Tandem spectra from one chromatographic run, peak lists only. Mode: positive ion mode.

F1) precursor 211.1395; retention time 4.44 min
98.059 : 149 | 103.053 : 390 | 109.076 : 55 | 114.090 : 71 | 115.053 : 41 | 120.080 : 1000 | 121.083 : 81 | 133.047 : 55 | 137.070 : 44 | 138.127 : 97 | 154.073 : 115 | 183.149 : 52 | 195.090 : 65 | 211.143 : 108

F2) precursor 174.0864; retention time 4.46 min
101.001 : 257 | 103.052 : 292 | 104.049 : 181 | 112.075 : 363 | 115.053 : 261 | 116.005 : 193 | 117.056 : 325 | 129.068 : 179 | 130.065 : 1000 | 131.072 : 454 | 132.079 : 276 | 146.058 : 188 | 146.096 : 297 | 159.066 : 307

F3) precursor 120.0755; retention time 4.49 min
95.048 : 180 | 102.046 : 118 | 103.053 : 1000 | 104.058 : 152 | 105.045 : 262 | 105.950 : 34 | 118.063 : 73 | 120.076 : 56

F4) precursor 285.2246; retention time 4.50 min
100.111 : 30 | 114.091 : 28 | 120.080 : 1000 | 121.083 : 94 | 149.059 : 23 | 152.070 : 25 | 162.091 : 294 | 163.094 : 43 | 166.086 : 463 | 167.090 : 51 | 190.086 : 32 | 208.097 : 143 | 220.087 : 21 | 221.092 : 30

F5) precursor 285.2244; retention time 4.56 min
114.091 : 958 | 120.080 : 1000 | 121.083 : 81 | 131.128 : 77 | 142.086 : 468 | 162.091 : 319 | 166.086 : 535 | 185.164 : 87 | 199.181 : 185 | 208.096 : 160 | 213.169 : 217 | 227.175 : 189 | 230.197 : 640 | 231.200 : 68

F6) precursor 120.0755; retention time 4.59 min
95.048 : 116 | 96.051 : 36 | 102.046 : 180 | 103.053 : 1000 | 104.056 : 70 | 105.044 : 143 | 106.044 : 28 | 117.055 : 27 | 118.064 : 81

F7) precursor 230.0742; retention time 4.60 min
97.989 : 313 | 120.079 : 814 | 131.048 : 279 | 132.064 : 225 | 132.101 : 1000 | 134.059 : 204 | 157.135 : 214 | 166.085 : 271 | 168.081 : 222 | 181.098 : 414 | 188.070 : 279 | 202.053 : 610 | 211.123 : 227 | 212.992 : 369

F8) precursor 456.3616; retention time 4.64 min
95.058 : 49 | 100.111 : 46 | 114.091 : 50 | 120.079 : 44 | 131.069 : 63 | 133.085 : 1000 | 134.090 : 88 | 144.078 : 44 | 174.092 : 166 | 177.113 : 242 | 178.117 : 45 | 202.086 : 49 | 245.128 : 51 | 246.118 : 65

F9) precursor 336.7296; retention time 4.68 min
114.091 : 1000 | 130.086 : 149 | 134.954 : 140 | 142.085 : 823 | 160.079 : 880 | 161.082 : 173 | 187.144 : 166 | 204.106 : 138 | 217.136 : 354 | 245.132 : 292 | 246.117 : 358 | 315.250 : 876 | 316.253 : 137 | 333.184 : 172

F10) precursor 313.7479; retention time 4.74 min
114.090 : 1000 | 134.096 : 254 | 142.085 : 927 | 143.089 : 79 | 160.076 : 188 | 176.107 : 82 | 185.165 : 182 | 188.176 : 274 | 196.133 : 84 | 213.160 : 441 | 248.110 : 76 | 294.116 : 306 | 301.260 : 104 | 313.752 : 109

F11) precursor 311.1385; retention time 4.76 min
107.048 : 57 | 114.090 : 1000 | 115.094 : 71 | 117.069 : 78 | 134.096 : 322 | 142.065 : 57 | 142.086 : 367 | 150.129 : 39 | 160.076 : 203 | 185.165 : 68 | 188.176 : 68 | 213.160 : 116 | 252.106 : 39 | 294.116 : 52

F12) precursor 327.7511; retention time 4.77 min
95.059 : 137 | 100.111 : 118 | 112.086 : 220 | 114.090 : 1000 | 138.102 : 116 | 142.085 : 794 | 185.165 : 191 | 199.180 : 78 | 202.086 : 78 | 213.160 : 275 | 227.175 : 113 | 230.197 : 131 | 315.250 : 204 | 326.244 : 192

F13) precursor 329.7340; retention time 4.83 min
114.090 : 1000 | 115.094 : 68 | 142.085 : 899 | 143.089 : 70 | 169.133 : 72 | 171.149 : 92 | 188.175 : 317 | 196.133 : 110 | 217.137 : 326 | 236.154 : 83 | 245.132 : 567 | 246.135 : 72 | 301.260 : 91 | 329.738 : 142

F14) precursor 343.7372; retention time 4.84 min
100.111 : 354 | 104.052 : 96 | 112.086 : 176 | 114.090 : 1000 | 115.094 : 78 | 142.086 : 878 | 169.134 : 76 | 203.121 : 139 | 211.155 : 128 | 217.137 : 334 | 230.197 : 130 | 245.131 : 348 | 329.266 : 148 | 343.740 : 97

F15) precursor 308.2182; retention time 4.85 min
100.111 : 1000 | 101.114 : 57 | 104.052 : 100 | 110.070 : 151 | 114.100 : 84 | 128.106 : 344 | 142.086 : 53 | 156.101 : 158 | 174.069 : 50 | 199.180 : 104 | 245.144 : 84 | 262.169 : 312 | 263.173 : 50 | 294.117 : 75

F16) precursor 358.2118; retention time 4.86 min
100.110 : 304 | 110.070 : 84 | 114.090 : 1000 | 115.094 : 76 | 128.106 : 161 | 129.101 : 79 | 139.086 : 60 | 142.085 : 411 | 156.101 : 67 | 188.176 : 78 | 199.180 : 125 | 220.088 : 66 | 227.175 : 184 | 340.259 : 92

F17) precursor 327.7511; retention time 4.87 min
114.090 : 1000 | 115.094 : 63 | 142.086 : 991 | 143.089 : 73 | 169.133 : 66 | 171.149 : 159 | 188.176 : 327 | 196.133 : 112 | 217.137 : 311 | 227.175 : 68 | 236.154 : 89 | 245.132 : 575 | 246.134 : 59 | 301.260 : 100

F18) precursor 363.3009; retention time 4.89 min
100.111 : 230 | 114.090 : 846 | 128.106 : 128 | 134.026 : 139 | 142.086 : 844 | 188.175 : 295 | 199.180 : 231 | 227.175 : 586 | 301.260 : 167 | 320.760 : 1000 | 321.260 : 425 | 321.763 : 127 | 340.260 : 439 | 343.281 : 139

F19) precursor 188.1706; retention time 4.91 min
109.101 : 174 | 115.054 : 618 | 117.056 : 488 | 118.062 : 289 | 128.938 : 140 | 131.049 : 156 | 132.044 : 1000 | 132.081 : 353 | 140.049 : 156 | 142.064 : 389 | 144.081 : 186 | 146.060 : 228 | 155.058 : 158 | 160.075 : 385

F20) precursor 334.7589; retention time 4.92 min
100.074 : 41 | 114.090 : 1000 | 115.094 : 61 | 131.128 : 52 | 142.086 : 828 | 143.089 : 60 | 185.165 : 365 | 186.168 : 36 | 213.160 : 432 | 214.164 : 52 | 230.197 : 167 | 326.245 : 391 | 327.248 : 76 | 334.763 : 127

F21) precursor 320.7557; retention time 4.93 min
114.090 : 1000 | 115.094 : 63 | 142.085 : 964 | 143.089 : 74 | 157.137 : 62 | 171.149 : 58 | 188.175 : 271 | 196.133 : 80 | 199.180 : 157 | 213.160 : 31 | 227.175 : 470 | 228.178 : 51 | 301.259 : 111 | 320.759 : 112

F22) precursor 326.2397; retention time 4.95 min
100.111 : 305 | 110.071 : 65 | 114.090 : 1000 | 115.094 : 103 | 118.066 : 83 | 128.106 : 86 | 142.085 : 310 | 144.082 : 66 | 146.059 : 89 | 171.148 : 70 | 188.070 : 124 | 210.111 : 72 | 217.136 : 115 | 245.132 : 74

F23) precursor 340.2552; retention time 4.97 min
100.111 : 203 | 104.052 : 102 | 110.095 : 57 | 114.090 : 1000 | 115.094 : 78 | 128.106 : 98 | 142.086 : 365 | 155.117 : 146 | 158.100 : 62 | 188.175 : 38 | 203.121 : 77 | 217.136 : 72 | 227.175 : 46 | 245.131 : 56

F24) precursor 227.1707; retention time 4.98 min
95.084 : 456 | 107.083 : 90 | 110.068 : 147 | 117.057 : 270 | 118.064 : 103 | 121.099 : 115 | 123.116 : 124 | 132.080 : 455 | 136.100 : 191 | 144.080 : 609 | 146.059 : 390 | 160.075 : 1000 | 161.079 : 111 | 166.122 : 94

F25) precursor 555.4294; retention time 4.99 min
114.090 : 741 | 129.102 : 462 | 142.087 : 331 | 213.123 : 427 | 217.137 : 228 | 329.182 : 238 | 343.282 : 590 | 348.774 : 352 | 350.751 : 1000 | 351.251 : 297 | 385.789 : 255 | 411.127 : 334 | 456.364 : 431 | 555.432 : 334

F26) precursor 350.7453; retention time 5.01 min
104.052 : 52 | 114.090 : 767 | 142.086 : 662 | 143.089 : 52 | 158.100 : 54 | 169.133 : 112 | 213.169 : 88 | 217.137 : 389 | 230.197 : 138 | 245.132 : 407 | 326.255 : 73 | 343.281 : 1000 | 344.284 : 187 | 350.749 : 174

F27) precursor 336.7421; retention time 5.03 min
100.111 : 291 | 114.090 : 1000 | 128.106 : 53 | 142.086 : 777 | 156.101 : 42 | 185.164 : 92 | 188.176 : 98 | 199.180 : 216 | 213.167 : 83 | 227.175 : 252 | 230.197 : 129 | 245.132 : 75 | 326.253 : 86 | 336.746 : 41

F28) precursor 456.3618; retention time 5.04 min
100.112 : 143 | 114.091 : 1000 | 120.080 : 78 | 142.085 : 661 | 154.085 : 203 | 217.137 : 127 | 227.175 : 157 | 230.198 : 137 | 340.259 : 81 | 341.771 : 81 | 343.281 : 344 | 350.749 : 211 | 351.248 : 79 | 456.365 : 727

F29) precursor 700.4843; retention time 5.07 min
114.090 : 27 | 142.086 : 32 | 196.133 : 85 | 197.135 : 24 | 217.137 : 82 | 227.175 : 27 | 245.132 : 121 | 343.281 : 47 | 358.216 : 301 | 359.218 : 61 | 471.300 : 172 | 472.304 : 42 | 697.361 : 51 | 700.488 : 1000

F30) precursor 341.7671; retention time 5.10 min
114.090 : 1000 | 115.094 : 63 | 131.128 : 48 | 142.085 : 820 | 143.089 : 65 | 185.165 : 58 | 199.180 : 320 | 213.168 : 111 | 227.175 : 358 | 228.178 : 46 | 230.197 : 156 | 326.254 : 96 | 340.259 : 353 | 341.771 : 128

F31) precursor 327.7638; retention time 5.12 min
100.111 : 1000 | 114.090 : 948 | 128.106 : 732 | 142.085 : 870 | 156.101 : 656 | 171.149 : 97 | 188.175 : 485 | 199.180 : 270 | 210.148 : 160 | 227.175 : 476 | 234.183 : 100 | 241.191 : 196 | 315.275 : 115 | 327.767 : 226

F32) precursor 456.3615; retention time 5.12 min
100.111 : 146 | 104.051 : 160 | 114.091 : 929 | 134.026 : 279 | 142.086 : 1000 | 143.090 : 133 | 199.180 : 148 | 227.174 : 166 | 289.123 : 118 | 340.260 : 119 | 341.768 : 194 | 342.271 : 159 | 343.280 : 462 | 456.365 : 916

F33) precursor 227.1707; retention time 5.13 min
95.084 : 1000 | 96.042 : 184 | 98.059 : 209 | 100.111 : 178 | 105.068 : 269 | 107.085 : 441 | 109.065 : 172 | 111.054 : 181 | 112.073 : 184 | 114.091 : 462 | 115.053 : 262 | 125.072 : 222 | 139.085 : 191 | 165.023 : 359

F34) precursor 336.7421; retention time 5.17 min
100.111 : 169 | 112.086 : 43 | 114.090 : 1000 | 128.106 : 80 | 131.128 : 47 | 142.086 : 807 | 156.102 : 64 | 185.165 : 67 | 188.176 : 26 | 199.180 : 284 | 213.168 : 122 | 227.175 : 428 | 230.197 : 156 | 326.254 : 97

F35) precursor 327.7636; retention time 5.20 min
100.111 : 338 | 114.090 : 975 | 115.094 : 73 | 128.106 : 213 | 142.086 : 1000 | 143.089 : 73 | 156.101 : 197 | 188.176 : 118 | 196.133 : 84 | 199.180 : 219 | 202.191 : 254 | 227.175 : 546 | 315.275 : 135 | 327.768 : 153

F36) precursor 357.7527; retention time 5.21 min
100.111 : 1000 | 114.090 : 570 | 118.068 : 147 | 128.106 : 204 | 142.086 : 473 | 156.101 : 166 | 169.133 : 74 | 213.170 : 69 | 217.137 : 295 | 230.197 : 130 | 231.153 : 65 | 245.132 : 339 | 343.281 : 205 | 357.757 : 194

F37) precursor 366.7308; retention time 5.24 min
100.111 : 1000 | 114.090 : 412 | 118.068 : 442 | 128.106 : 216 | 129.102 : 257 | 142.085 : 455 | 156.102 : 173 | 227.175 : 182 | 327.768 : 260 | 328.270 : 131 | 340.259 : 180 | 343.283 : 248 | 359.273 : 125 | 364.947 : 196

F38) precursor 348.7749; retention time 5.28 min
100.111 : 1000 | 114.090 : 450 | 128.106 : 335 | 142.086 : 355 | 156.101 : 228 | 199.180 : 216 | 213.170 : 78 | 227.175 : 185 | 230.197 : 119 | 241.191 : 74 | 340.261 : 97 | 343.281 : 577 | 344.284 : 104 | 348.778 : 121

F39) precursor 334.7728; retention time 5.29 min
100.111 : 1000 | 101.114 : 67 | 114.090 : 79 | 128.106 : 636 | 142.086 : 66 | 156.101 : 547 | 171.149 : 49 | 188.176 : 242 | 199.180 : 115 | 224.164 : 84 | 227.175 : 98 | 241.191 : 210 | 315.275 : 89 | 334.776 : 107

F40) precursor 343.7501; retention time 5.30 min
100.111 : 1000 | 112.086 : 45 | 114.090 : 574 | 128.106 : 506 | 131.128 : 43 | 142.086 : 444 | 156.101 : 370 | 199.180 : 291 | 213.169 : 83 | 227.175 : 265 | 230.197 : 126 | 241.191 : 86 | 326.254 : 39 | 340.261 : 161

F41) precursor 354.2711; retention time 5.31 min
100.111 : 402 | 104.051 : 53 | 114.090 : 1000 | 115.094 : 62 | 128.106 : 126 | 142.086 : 439 | 156.102 : 38 | 158.100 : 63 | 169.134 : 67 | 217.137 : 165 | 227.183 : 46 | 244.213 : 54 | 245.132 : 141 | 343.282 : 82

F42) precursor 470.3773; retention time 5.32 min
100.111 : 829 | 104.051 : 171 | 114.090 : 636 | 128.106 : 550 | 129.102 : 324 | 142.086 : 576 | 144.080 : 275 | 156.102 : 367 | 199.180 : 189 | 343.283 : 305 | 343.754 : 288 | 357.296 : 466 | 385.292 : 205 | 470.381 : 1000

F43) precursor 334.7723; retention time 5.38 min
100.111 : 1000 | 114.090 : 671 | 128.106 : 703 | 142.086 : 643 | 156.101 : 617 | 185.165 : 78 | 199.180 : 228 | 202.191 : 419 | 210.149 : 146 | 227.175 : 368 | 234.183 : 83 | 241.191 : 224 | 329.291 : 83 | 334.775 : 219

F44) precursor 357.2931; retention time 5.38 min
100.111 : 1000 | 101.114 : 68 | 104.051 : 92 | 114.090 : 936 | 118.067 : 132 | 120.079 : 82 | 128.106 : 290 | 142.086 : 370 | 156.102 : 126 | 169.134 : 100 | 217.137 : 196 | 245.132 : 114 | 343.281 : 104 | 357.297 : 234

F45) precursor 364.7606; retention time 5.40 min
100.111 : 1000 | 101.114 : 65 | 114.090 : 126 | 118.067 : 57 | 128.106 : 181 | 142.086 : 112 | 156.101 : 138 | 217.137 : 62 | 231.152 : 69 | 245.132 : 78 | 259.147 : 59 | 357.297 : 301 | 358.300 : 52 | 364.764 : 101

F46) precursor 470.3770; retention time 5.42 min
95.084 : 188 | 100.110 : 764 | 114.091 : 394 | 128.106 : 453 | 129.101 : 1000 | 142.086 : 278 | 144.080 : 129 | 156.101 : 286 | 220.090 : 196 | 257.197 : 129 | 354.273 : 191 | 357.296 : 245 | 385.295 : 204 | 470.381 : 451

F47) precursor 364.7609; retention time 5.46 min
100.111 : 1000 | 101.114 : 65 | 114.090 : 202 | 118.068 : 130 | 128.106 : 185 | 142.086 : 186 | 156.102 : 143 | 217.137 : 104 | 231.153 : 97 | 245.132 : 117 | 259.148 : 81 | 343.282 : 145 | 357.297 : 183 | 364.764 : 151

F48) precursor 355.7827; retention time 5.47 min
100.111 : 1000 | 101.114 : 65 | 114.091 : 50 | 128.106 : 432 | 129.109 : 32 | 156.101 : 296 | 199.180 : 143 | 213.171 : 42 | 227.175 : 93 | 230.198 : 75 | 241.191 : 70 | 340.271 : 41 | 354.275 : 119 | 355.786 : 80

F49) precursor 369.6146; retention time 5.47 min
100.111 : 1000 | 101.114 : 187 | 114.090 : 170 | 128.106 : 120 | 129.101 : 353 | 142.086 : 206 | 261.159 : 125 | 294.892 : 116 | 343.281 : 215 | 357.297 : 364 | 358.300 : 175 | 363.947 : 288 | 365.767 : 718 | 366.269 : 468

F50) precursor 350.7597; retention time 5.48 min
100.111 : 1000 | 114.091 : 56 | 128.106 : 250 | 142.086 : 66 | 156.101 : 311 | 199.180 : 190 | 213.196 : 36 | 227.175 : 150 | 230.197 : 65 | 241.191 : 98 | 340.264 : 54 | 343.281 : 51 | 348.778 : 40 | 350.762 : 94

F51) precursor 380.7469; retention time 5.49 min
100.111 : 1000 | 101.114 : 76 | 102.066 : 72 | 114.091 : 82 | 118.068 : 107 | 128.106 : 159 | 133.085 : 123 | 142.086 : 74 | 156.101 : 140 | 231.153 : 79 | 259.148 : 75 | 341.784 : 58 | 375.254 : 109 | 380.751 : 88

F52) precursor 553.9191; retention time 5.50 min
100.111 : 22 | 129.102 : 111 | 257.198 : 33 | 258.200 : 15 | 310.274 : 37 | 341.784 : 25 | 355.787 : 62 | 356.287 : 33 | 385.292 : 52 | 385.793 : 18 | 544.916 : 27 | 545.414 : 24 | 546.911 : 24 | 553.923 : 1000

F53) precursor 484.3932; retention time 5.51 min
100.111 : 1000 | 128.106 : 505 | 129.103 : 249 | 142.085 : 121 | 144.080 : 308 | 156.101 : 379 | 199.181 : 109 | 202.191 : 92 | 227.175 : 109 | 241.190 : 157 | 341.784 : 283 | 355.786 : 141 | 357.295 : 118 | 484.398 : 415

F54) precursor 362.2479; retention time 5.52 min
100.111 : 1000 | 101.114 : 66 | 114.091 : 217 | 128.106 : 155 | 142.086 : 209 | 156.102 : 120 | 217.137 : 116 | 227.184 : 37 | 231.152 : 93 | 244.213 : 64 | 245.132 : 95 | 259.147 : 100 | 357.297 : 477 | 358.300 : 79

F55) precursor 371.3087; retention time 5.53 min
100.111 : 1000 | 101.114 : 74 | 104.052 : 30 | 114.091 : 81 | 128.106 : 489 | 129.104 : 46 | 142.086 : 29 | 156.101 : 189 | 199.181 : 46 | 241.191 : 37 | 245.142 : 35 | 262.169 : 51

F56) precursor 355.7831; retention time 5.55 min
100.111 : 1000 | 101.114 : 65 | 112.086 : 84 | 114.090 : 366 | 128.106 : 588 | 142.086 : 288 | 156.101 : 465 | 199.180 : 281 | 227.177 : 243 | 241.191 : 121 | 244.213 : 112 | 340.261 : 145 | 354.276 : 192 | 355.786 : 145

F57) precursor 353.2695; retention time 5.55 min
100.111 : 1000 | 101.114 : 68 | 112.086 : 80 | 114.090 : 374 | 128.106 : 559 | 129.110 : 45 | 142.086 : 292 | 156.102 : 443 | 199.180 : 267 | 213.196 : 43 | 227.177 : 226 | 241.191 : 118 | 244.213 : 112 | 340.261 : 119

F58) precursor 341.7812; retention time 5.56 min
100.111 : 1000 | 101.114 : 57 | 114.090 : 68 | 128.106 : 586 | 142.086 : 53 | 156.101 : 551 | 185.165 : 49 | 199.180 : 96 | 202.191 : 260 | 224.164 : 91 | 227.175 : 84 | 241.191 : 234 | 329.291 : 86 | 341.783 : 145

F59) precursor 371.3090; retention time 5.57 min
95.084 : 28 | 100.111 : 1000 | 101.114 : 57 | 104.052 : 35 | 114.091 : 81 | 118.068 : 41 | 128.106 : 449 | 129.102 : 157 | 142.086 : 31 | 156.102 : 179 | 199.180 : 34 | 241.190 : 37 | 257.197 : 28 | 262.170 : 40

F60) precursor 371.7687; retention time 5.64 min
100.111 : 1000 | 101.114 : 64 | 114.091 : 50 | 118.068 : 72 | 128.106 : 174 | 142.086 : 46 | 156.101 : 135 | 217.137 : 31 | 231.152 : 86 | 244.213 : 26 | 245.132 : 38 | 259.147 : 80 | 357.297 : 126 | 371.772 : 110

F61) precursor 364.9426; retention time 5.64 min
100.111 : 1000 | 101.114 : 73 | 128.106 : 127 | 129.102 : 48 | 156.101 : 161 | 213.196 : 62 | 241.191 : 71 | 259.147 : 27 | 357.297 : 284 | 358.300 : 62 | 358.943 : 33 | 362.794 : 206 | 363.295 : 108 | 364.946 : 188

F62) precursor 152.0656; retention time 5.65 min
96.043 : 169 | 101.013 : 39 | 103.053 : 130 | 109.053 : 84 | 110.059 : 125 | 120.044 : 1000 | 121.048 : 51 | 122.021 : 42 | 124.039 : 66 | 124.074 : 168 | 128.062 : 46 | 136.037 : 84 | 137.045 : 141 | 152.070 : 543

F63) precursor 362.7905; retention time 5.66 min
100.111 : 1000 | 101.114 : 67 | 128.106 : 204 | 156.101 : 148 | 213.196 : 45 | 230.198 : 24 | 241.191 : 55 | 357.297 : 203 | 358.300 : 37 | 362.794 : 51

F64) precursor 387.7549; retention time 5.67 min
100.111 : 1000 | 101.114 : 59 | 114.090 : 26 | 118.068 : 88 | 128.106 : 144 | 129.102 : 63 | 142.086 : 26 | 156.101 : 140 | 231.153 : 93 | 259.147 : 76 | 262.170 : 31 | 371.313 : 29 | 386.247 : 69 | 387.759 : 92

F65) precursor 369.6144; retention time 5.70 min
100.111 : 1000 | 101.114 : 62 | 114.091 : 29 | 118.068 : 86 | 128.106 : 87 | 142.086 : 48 | 156.101 : 124 | 217.137 : 42 | 231.152 : 109 | 244.213 : 50 | 245.132 : 43 | 259.147 : 119 | 357.297 : 217 | 358.300 : 38

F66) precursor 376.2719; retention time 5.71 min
100.111 : 1000 | 101.114 : 142 | 128.106 : 91 | 142.086 : 59 | 156.101 : 108 | 357.297 : 139 | 358.299 : 64 | 368.291 : 70 | 371.313 : 99 | 372.274 : 250 | 372.315 : 62 | 372.775 : 273 | 373.277 : 73 | 376.275 : 114

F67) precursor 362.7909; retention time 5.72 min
100.111 : 1000 | 101.114 : 65 | 114.091 : 30 | 128.106 : 426 | 129.109 : 33 | 156.101 : 315 | 199.180 : 126 | 213.196 : 43 | 227.178 : 70 | 241.191 : 92 | 244.213 : 69 | 354.277 : 136 | 355.280 : 28 | 362.794 : 91

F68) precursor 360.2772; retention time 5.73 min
100.111 : 1000 | 101.114 : 65 | 112.086 : 27 | 114.091 : 30 | 128.106 : 431 | 129.109 : 33 | 156.101 : 317 | 157.105 : 28 | 199.180 : 115 | 213.196 : 42 | 227.178 : 70 | 241.191 : 92 | 244.213 : 65 | 354.277 : 120

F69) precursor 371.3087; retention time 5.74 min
100.111 : 1000 | 101.114 : 69 | 104.052 : 26 | 114.090 : 113 | 128.106 : 237 | 142.086 : 52 | 156.102 : 91 | 172.115 : 33 | 231.152 : 63 | 244.213 : 29 | 259.148 : 52 | 357.297 : 81 | 371.313 : 25

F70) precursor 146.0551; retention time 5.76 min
95.047 : 171 | 103.040 : 659 | 103.052 : 255 | 104.024 : 134 | 104.047 : 155 | 105.033 : 1000 | 105.067 : 119 | 117.056 : 614 | 118.040 : 127 | 118.064 : 703 | 128.049 : 132 | 130.065 : 836 | 131.072 : 886 | 132.044 : 242

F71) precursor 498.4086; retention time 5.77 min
100.111 : 1000 | 128.106 : 447 | 156.102 : 509 | 199.180 : 95 | 354.275 : 136 | 360.279 : 111 | 360.783 : 109 | 362.795 : 421 | 363.295 : 103 | 371.312 : 351 | 372.314 : 109 | 494.258 : 195 | 495.263 : 217 | 498.413 : 412

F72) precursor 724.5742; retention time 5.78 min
100.111 : 460 | 101.114 : 40 | 128.106 : 33 | 156.101 : 41 | 199.181 : 53 | 224.164 : 131 | 227.175 : 69 | 354.275 : 268 | 355.279 : 54 | 368.290 : 43 | 371.312 : 51 | 481.375 : 157 | 482.377 : 43 | 724.578 : 1000

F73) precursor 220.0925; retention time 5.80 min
105.032 : 36 | 117.057 : 34 | 118.064 : 51 | 130.064 : 68 | 131.072 : 131 | 146.059 : 1000 | 146.096 : 191 | 147.064 : 128 | 147.099 : 22 | 159.068 : 24 | 174.091 : 125

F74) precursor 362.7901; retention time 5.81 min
100.111 : 1000 | 101.114 : 64 | 112.086 : 49 | 114.091 : 39 | 128.106 : 307 | 156.101 : 260 | 199.180 : 61 | 213.196 : 48 | 227.178 : 35 | 241.191 : 89 | 244.213 : 39 | 354.276 : 79 | 357.297 : 46 | 362.794 : 60

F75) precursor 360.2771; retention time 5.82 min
100.111 : 1000 | 101.114 : 64 | 112.086 : 45 | 114.091 : 45 | 128.106 : 280 | 142.086 : 31 | 156.101 : 237 | 199.180 : 51 | 213.196 : 46 | 227.179 : 30 | 241.191 : 85 | 244.213 : 37 | 354.276 : 64 | 357.297 : 67

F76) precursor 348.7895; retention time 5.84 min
100.111 : 1000 | 101.114 : 61 | 128.106 : 253 | 156.101 : 241 | 157.105 : 22 | 171.153 : 23 | 185.165 : 21 | 202.191 : 128 | 213.196 : 55 | 224.164 : 52 | 241.191 : 113 | 248.198 : 34 | 329.291 : 39 | 348.791 : 82

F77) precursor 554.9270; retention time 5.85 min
129.102 : 77 | 257.197 : 30 | 312.289 : 24 | 362.794 : 7 | 376.780 : 6 | 385.292 : 46 | 385.793 : 17 | 441.835 : 8 | 490.884 : 7 | 513.388 : 8 | 545.924 : 19 | 546.421 : 23 | 546.922 : 14 | 554.931 : 1000

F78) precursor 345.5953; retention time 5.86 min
100.111 : 1000 | 101.114 : 57 | 128.106 : 178 | 142.086 : 31 | 156.101 : 293 | 171.153 : 30 | 185.164 : 38 | 202.191 : 183 | 213.196 : 67 | 224.164 : 66 | 241.190 : 175 | 248.199 : 73 | 255.206 : 38 | 329.291 : 74

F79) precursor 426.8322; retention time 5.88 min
100.111 : 1000 | 114.090 : 84 | 128.107 : 203 | 129.101 : 254 | 156.102 : 149 | 213.197 : 105 | 232.118 : 87 | 241.191 : 79 | 365.952 : 185 | 368.291 : 166 | 370.290 : 342 | 378.288 : 137 | 385.292 : 147 | 426.834 : 89

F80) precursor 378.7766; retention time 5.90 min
100.111 : 1000 | 101.114 : 65 | 118.067 : 90 | 128.106 : 162 | 156.101 : 126 | 231.152 : 101 | 244.213 : 35 | 259.147 : 90 | 371.312 : 245 | 372.315 : 50 | 378.780 : 105

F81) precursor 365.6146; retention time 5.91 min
100.111 : 1000 | 101.114 : 70 | 128.106 : 138 | 129.102 : 52 | 156.101 : 150 | 199.180 : 305 | 227.176 : 132 | 241.191 : 44 | 244.213 : 75 | 354.275 : 317 | 355.279 : 77 | 359.948 : 67 | 362.794 : 141 | 363.295 : 85

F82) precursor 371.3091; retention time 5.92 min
95.084 : 31 | 100.111 : 1000 | 101.113 : 63 | 128.081 : 31 | 128.106 : 265 | 129.102 : 319 | 130.105 : 26 | 156.101 : 89 | 198.091 : 28 | 222.160 : 24 | 244.213 : 23 | 257.197 : 77 | 311.175 : 25 | 371.313 : 78

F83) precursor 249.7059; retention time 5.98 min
129.101 : 26 | 131.072 : 44 | 146.059 : 547 | 146.096 : 526 | 147.064 : 53 | 147.099 : 50 | 174.091 : 1000 | 175.094 : 131 | 202.086 : 43 | 234.112 : 28

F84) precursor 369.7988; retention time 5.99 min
100.111 : 1000 | 101.114 : 66 | 128.106 : 163 | 156.101 : 127 | 213.196 : 60 | 241.191 : 67 | 244.213 : 29 | 368.290 : 76 | 369.802 : 66

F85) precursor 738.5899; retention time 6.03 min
100.111 : 619 | 101.114 : 39 | 156.101 : 42 | 213.196 : 68 | 224.164 : 134 | 241.191 : 99 | 368.290 : 282 | 369.294 : 61 | 369.802 : 56 | 371.313 : 80 | 495.390 : 155 | 496.393 : 40 | 498.412 : 39 | 738.594 : 1000

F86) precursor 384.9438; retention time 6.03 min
100.111 : 329 | 129.101 : 159 | 142.085 : 265 | 156.101 : 273 | 188.175 : 217 | 190.087 : 193 | 227.175 : 294 | 259.231 : 527 | 290.725 : 220 | 340.259 : 332 | 371.316 : 279 | 378.943 : 157 | 379.830 : 170 | 384.948 : 1000

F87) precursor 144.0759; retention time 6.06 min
102.045 : 41 | 103.052 : 74 | 104.048 : 29 | 105.043 : 28 | 115.053 : 1000 | 116.058 : 160 | 117.057 : 606 | 117.067 : 395 | 118.062 : 55 | 127.053 : 113 | 128.049 : 94 | 129.055 : 39 | 142.064 : 150 | 144.080 : 770

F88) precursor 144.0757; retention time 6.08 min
102.046 : 21 | 103.052 : 66 | 105.044 : 21 | 115.053 : 1000 | 116.058 : 131 | 117.057 : 670 | 118.063 : 54 | 126.046 : 21 | 127.053 : 108 | 128.049 : 123 | 129.053 : 34 | 142.064 : 156 | 144.080 : 915

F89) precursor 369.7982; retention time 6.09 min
100.111 : 1000 | 101.114 : 63 | 128.106 : 81 | 156.101 : 107 | 213.196 : 84 | 241.191 : 102 | 244.213 : 29 | 368.291 : 169 | 369.802 : 514

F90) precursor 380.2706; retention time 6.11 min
100.111 : 1000 | 101.114 : 65 | 104.052 : 64 | 128.106 : 82 | 129.102 : 214 | 144.080 : 95 | 156.101 : 120 | 190.086 : 287 | 368.289 : 127 | 371.313 : 171 | 372.958 : 94 | 373.290 : 83 | 378.285 : 159 | 380.276 : 468

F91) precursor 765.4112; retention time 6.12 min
113.058 : 35 | 131.070 : 36 | 133.085 : 443 | 134.090 : 28 | 175.097 : 26 | 177.112 : 194 | 178.115 : 26 | 221.138 : 43 | 239.147 : 25 | 283.174 : 31 | 287.148 : 24 | 569.908 : 28 | 762.931 : 31 | 765.416 : 1000

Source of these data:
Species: Photorhabdus or Xenorhabdus
Instrument: impact
Preparation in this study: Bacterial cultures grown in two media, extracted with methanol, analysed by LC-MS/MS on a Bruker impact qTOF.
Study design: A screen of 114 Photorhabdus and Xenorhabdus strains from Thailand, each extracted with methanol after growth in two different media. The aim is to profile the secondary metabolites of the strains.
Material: bacterial culture extract
Method: Bruker impact qTOF LC-MS/MS
Extract: methanol
Study: PhotoXeno Thai screen
Repository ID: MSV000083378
